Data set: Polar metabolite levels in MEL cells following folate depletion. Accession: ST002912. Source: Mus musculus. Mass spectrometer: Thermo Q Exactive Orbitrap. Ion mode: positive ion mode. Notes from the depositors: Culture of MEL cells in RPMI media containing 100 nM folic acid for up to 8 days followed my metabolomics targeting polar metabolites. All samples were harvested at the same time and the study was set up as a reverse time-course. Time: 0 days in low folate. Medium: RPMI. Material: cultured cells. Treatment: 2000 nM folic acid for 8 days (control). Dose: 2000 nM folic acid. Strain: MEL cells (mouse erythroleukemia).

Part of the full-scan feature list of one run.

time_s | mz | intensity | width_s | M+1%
516 | 255.118 | 2.9e6 | 7 | 8
516 | 254.069 | 2.5e6 | 10 | 9
516 | 201.016 | 2.4e6 | 14 | 5
516 | 253.102 | 2.1e6 | 8 | 8
516 | 232.042 | 1.8e6 | 9 | -
516 | 214.032 | 9.4e5 | 51 | -
518 | 174.039 | 1.4e7 | 18 | 7
518 | 210.061 | 1.2e7 | 23 | 7
518 | 192.050 | 1.0e7 | 27 | 7
518 | 209.077 | 2.3e6 | 14 | 8
518 | 225.071 | 2.1e6 | 21 | 5
518 | 146.045 | 1.7e6 | 14 | -
518 | 208.045 | 1.3e6 | 23 | 6
518 | 190.034 | 1.2e6 | 25 | -
518 | 156.029 | 1.0e6 | 25 | -
518 | 148.060 | 8.5e5 | 27 | -
521 | 130.050 | 1.1e6 | 11 | -
523 | 302.070 | 1.1e6 | 15 | 7
523 | 276.191 | 9.1e5 | 14 | 12
525 | 177.043 | 1.7e6 | 20 | -
525 | 274.091 | 1.4e6 | 13 | 11
530 | 711.068 | 1.2e7 | 23 | 10
530 | 709.071 | 5.7e6 | 23 | -
530 | 285.046 | 2.0e6 | 19 | -
530 | 179.040 | 1.6e6 | 25 | -
530 | 342.043 | 1.5e6 | 20 | -
530 | 707.074 | 1.4e6 | 23 | -
530 | 146.045 | 1.2e6 | 11 | -
530 | 287.043 | 1.2e6 | 20 | -
530 | 442.166 | 1.2e6 | 20 | 18
530 | 283.049 | 1.1e6 | 21 | -
531 | 444.056 | 1.9e6 | 19 | -
532 | 713.065 | 1.4e7 | 23 | 8
532 | 717.059 | 6.7e6 | 23 | -
532 | 340.046 | 3.6e6 | 20 | -
532 | 180.086 | 3.0e6 | 16 | -
532 | 336.052 | 2.4e6 | 20 | -
532 | 499.056 | 1.6e6 | 19 | -
532 | 448.049 | 1.5e6 | 19 | -
532 | 501.053 | 1.4e6 | 18 | -
532 | 310.112 | 1.3e6 | 11 | 16
532 | 380.111 | 9.4e5 | 12 | -
532 | 391.052 | 9.4e5 | 20 | -
533 | 441.162 | 5.5e6 | 20 | -
533 | 338.049 | 4.3e6 | 20 | -
533 | 446.053 | 2.3e6 | 18 | -
534 | 120.065 | 1.4e7 | 11 | 4
534 | 198.097 | 9.6e6 | 16 | 7
534 | 184.073 | 5.4e6 | 14 | -
534 | 125.076 | 4.4e6 | 14 | -
534 | 124.999 | 3.3e6 | 9 | -
534 | 719.057 | 2.7e6 | 23 | -
534 | 258.218 | 1.6e6 | 14 | -
534 | 102.055 | 1.5e6 | 11 | -
534 | 497.059 | 1.5e6 | 15 | -
534 | 110.071 | 1.1e6 | 16 | -
534 | 74.060 | 9.3e5 | 11 | -
536 | 156.077 | 2.4e7 | 18 | 7
536 | 165.088 | 2.0e7 | 20 | -
536 | 86.060 | 7.1e6 | 9 | -
536 | 258.128 | 3.8e6 | 15 | -
536 | 338.341 | 2.5e6 | 26 | 25
536 | 257.999 | 2.4e6 | 9 | -
536 | 118.079 | 1.6e6 | 11 | -
536 | 721.053 | 9.8e5 | 20 | -
536 | 666.130 | 9.1e5 | 18 | -
539 | 258.110 | 1.6e9 | 12 | 9
539 | 132.065 | 2.0e8 | 16 | 6
539 | 90.055 | 1.1e7 | 7 | -
539 | 259.107 | 4.4e6 | 14 | -
539 | 114.055 | 4.0e6 | 16 | -
539 | 251.124 | 1.8e6 | 8 | -
539 | 305.083 | 1.7e6 | 7 | -
539 | 269.094 | 1.6e6 | 8 | -
540 | 515.212 | 6.4e6 | 8 | 17
540 | 440.060 | 3.4e6 | 10 | 17
540 | 537.194 | 2.4e6 | 7 | 28
540 | 439.064 | 9.5e5 | 8 | -
541 | 362.083 | 2.5e7 | 10 | 9
541 | 280.091 | 1.6e7 | 9 | 11
541 | 336.087 | 1.4e7 | 8 | 9
541 | 262.102 | 1.1e7 | 7 | 21
541 | 284.106 | 1.1e7 | 12 | 8
541 | 446.158 | 6.8e6 | 7 | 19
541 | 361.086 | 6.5e6 | 9 | -
541 | 258.121 | 4.8e6 | 11 | -
541 | 296.065 | 3.9e6 | 9 | 5
541 | 258.091 | 3.9e6 | 12 | -
541 | 397.153 | 3.4e6 | 6 | 18
541 | 283.109 | 3.0e6 | 9 | 9
541 | 258.132 | 2.6e6 | 8 | -
541 | 258.220 | 2.3e6 | 8 | -
541 | 258.083 | 2.0e6 | 10 | -
541 | 458.122 | 2.0e6 | 8 | 16
541 | 445.162 | 1.9e6 | 5 | -
541 | 261.604 | 1.9e6 | 7 | -
541 | 258.140 | 1.5e6 | 11 | -
541 | 523.198 | 1.4e6 | 7 | 14
541 | 258.002 | 1.4e6 | 14 | -
541 | 257.970 | 1.1e6 | 11 | -
541 | 132.071 | 1.0e6 | 14 | -
541 | 132.070 | 9.5e5 | 16 | -
541 | 550.132 | 8.9e5 | 7 | -
545 | 90.055 | 3.3e7 | 11 | 4
545 | 129.066 | 1.3e7 | 14 | 4
545 | 94.062 | 1.8e6 | 14 | -
548 | 217.129 | 4.5e6 | 16 | -
548 | 696.141 | 1.1e6 | 34 | -
550 | 348.069 | 1.7e7 | 10 | 11
551 | 329.145 | 5.9e6 | 15 | 14
552 | 237.108 | 1.1e6 | 14 | -
554 | 147.076 | 1.6e8 | 7 | 6
557 | 123.055 | 1.0e7 | 11 | 6
557 | 146.092 | 8.3e6 | 16 | -
557 | 104.107 | 7.8e6 | 27 | 6
557 | 332.561 | 6.9e6 | 10 | 23
557 | 73.789 | 1.2e6 | 14 | -
559 | 664.115 | 5.1e7 | 16 | 25
559 | 169.058 | 3.2e6 | 14 | 6
559 | 147.070 | 2.8e6 | 16 | -
559 | 73.790 | 1.8e6 | 14 | -
559 | 686.097 | 1.4e6 | 14 | 24
561 | 220.081 | 1.5e6 | 11 | -
561 | 147.068 | 1.2e6 | 16 | -
564 | 147.076 | 5.1e8 | 14 | 6
564 | 130.050 | 1.8e8 | 16 | 0
564 | 84.044 | 1.1e7 | 14 | 4
564 | 131.053 | 8.7e6 | 16 | 8
564 | 148.073 | 3.8e6 | 16 | -
564 | 101.071 | 2.4e6 | 16 | -
564 | 144.982 | 2.3e6 | 23 | -
566 | 147.084 | 1.3e6 | 14 | -
566 | 147.028 | 1.0e6 | 14 | -
566 | 146.980 | 9.1e5 | 23 | -
568 | 420.106 | 4.4e6 | 14 | 24
568 | 473.119 | 4.2e6 | 12 | 16
568 | 378.083 | 3.6e6 | 26 | -
568 | 368.082 | 1.4e6 | 15 | 13
570 | 155.043 | 3.2e6 | 14 | -
570 | 493.110 | 2.7e6 | 11 | 16
573 | 133.061 | 1.7e8 | 14 | 5
573 | 116.034 | 1.3e7 | 14 | 4
573 | 87.055 | 1.1e7 | 14 | 3
573 | 90.055 | 5.4e6 | 9 | 4
573 | 251.069 | 2.6e6 | 11 | -
573 | 74.024 | 1.3e6 | 14 | -
573 | 134.058 | 1.1e6 | 11 | -
573 | 88.039 | 1.0e6 | 14 | -
575 | 177.039 | 7.1e7 | 18 | 7
575 | 141.018 | 1.3e7 | 18 | 7
575 | 194.066 | 1.0e7 | 18 | 7
575 | 129.018 | 3.8e6 | 16 | -
575 | 95.013 | 2.1e6 | 18 | -
575 | 159.029 | 1.2e6 | 16 | -
575 | 133.055 | 1.1e6 | 11 | -
575 | 551.073 | 9.2e5 | 23 | 35
577 | 199.021 | 3.2e7 | 18 | 6
577 | 372.044 | 4.9e6 | 16 | 24
577 | 361.056 | 4.0e6 | 24 | 14
577 | 375.053 | 3.9e6 | 16 | 15
577 | 567.050 | 3.6e6 | 25 | 21
577 | 383.038 | 3.3e6 | 18 | 18
577 | 284.028 | 2.9e6 | 17 | 25
577 | 104.070 | 1.6e6 | 20 | -
577 | 214.995 | 1.5e6 | 18 | -
577 | 382.042 | 9.8e5 | 17 | -
577 | 360.060 | 9.6e5 | 24 | -
579 | 391.018 | 3.0e6 | 26 | 15
579 | 375.040 | 1.9e6 | 24 | -
579 | 291.639 | 1.3e6 | 26 | -
579 | 377.087 | 9.6e5 | 27 | -
579 | 200.076 | 9.4e5 | 11 | -
582 | 308.090 | 5.3e8 | 10 | 11
582 | 311.094 | 1.7e7 | 10 | 9
582 | 298.096 | 3.4e6 | 15 | 12
582 | 179.048 | 3.1e6 | 11 | -
582 | 76.022 | 1.6e6 | 14 | -
582 | 252.071 | 1.6e6 | 8 | -
582 | 233.059 | 1.3e6 | 14 | -
582 | 162.076 | 9.4e5 | 16 | -
583 | 399.144 | 1.9e7 | 14 | 16
584 | 330.072 | 5.1e6 | 10 | 9
584 | 346.046 | 9.8e5 | 9 | -
585 | 252.107 | 1.8e6 | 8 | 5
586 | 184.080 | 3.3e6 | 7 | -
586 | 76.039 | 2.2e6 | 11 | -
586 | 513.139 | 1.6e6 | 10 | 16
586 | 615.174 | 1.6e6 | 11 | -
586 | 110.057 | 1.0e6 | 14 | -
587 | 491.156 | 6.4e6 | 9 | 16
588 | 216.063 | 3.4e6 | 16 | -
588 | 184.061 | 2.9e6 | 9 | -
588 | 98.984 | 1.5e6 | 7 | -
591 | 206.055 | 9.8e6 | 20 | -
591 | 184.064 | 9.3e6 | 9 | -
591 | 125.000 | 4.0e6 | 16 | -
591 | 183.989 | 1.5e6 | 7 | -
591 | 148.068 | 1.4e6 | 11 | -
591 | 550.205 | 1.4e6 | 11 | -
591 | 427.105 | 1.2e6 | 14 | 8
